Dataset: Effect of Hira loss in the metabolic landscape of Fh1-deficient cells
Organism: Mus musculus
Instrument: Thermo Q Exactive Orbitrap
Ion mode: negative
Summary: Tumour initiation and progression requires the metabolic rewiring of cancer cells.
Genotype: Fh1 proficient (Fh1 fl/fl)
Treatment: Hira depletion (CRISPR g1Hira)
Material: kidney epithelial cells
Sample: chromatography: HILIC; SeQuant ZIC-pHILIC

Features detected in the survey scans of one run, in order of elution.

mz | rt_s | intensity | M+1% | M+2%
409.358 | 1010 | 9.8e5 | - | -
162.953 | 1010 | 9.6e5 | - | -
534.817 | 1010 | 8.3e5 | - | -
670.763 | 1010 | 7.9e5 | - | -
609.794 | 1010 | 7.1e5 | - | -
774.729 | 1010 | 6.2e5 | - | -
852.711 | 1010 | 4.8e5 | - | -
727.251 | 1010 | 4.7e5 | 71 | -
715.758 | 1010 | 4.3e5 | - | -
465.836 | 1010 | 3.8e5 | - | -
704.769 | 1010 | 3.2e5 | - | -
575.790 | 1012 | 1.2e6 | 26 | -
595.786 | 1012 | 1.2e6 | 34 | -
356.375 | 1012 | 1.1e6 | - | -
787.719 | 1012 | 1.0e6 | - | -
376.372 | 1012 | 7.1e5 | - | -
514.821 | 1012 | 5.9e5 | - | -
807.715 | 1012 | 5.9e5 | - | -
712.754 | 1012 | 4.7e5 | - | -
682.257 | 1012 | 3.9e5 | 89 | -
776.727 | 1012 | 3.8e5 | - | -
848.688 | 1012 | 3.3e5 | - | -
399.864 | 1012 | 3.1e5 | - | -
505.829 | 1012 | 2.9e5 | - | -
302.891 | 1013 | 1.1e6 | - | -
754.732 | 1013 | 1.1e6 | - | -
742.724 | 1013 | 9.2e5 | - | -
709.737 | 1013 | 9.1e5 | - | -
603.772 | 1013 | 8.4e5 | 43 | -
583.777 | 1013 | 7.8e5 | - | -
606.790 | 1013 | 7.2e5 | - | -
417.345 | 1013 | 6.7e5 | - | -
378.867 | 1013 | 6.3e5 | - | -
397.865 | 1013 | 6.2e5 | - | -
617.780 | 1013 | 6.0e5 | - | -
795.705 | 1013 | 5.3e5 | - | -
392.882 | 1013 | 5.0e5 | - | -
286.917 | 1013 | 5.0e5 | - | -
250.940 | 1013 | 4.5e5 | - | -
447.843 | 1013 | 4.3e5 | - | -
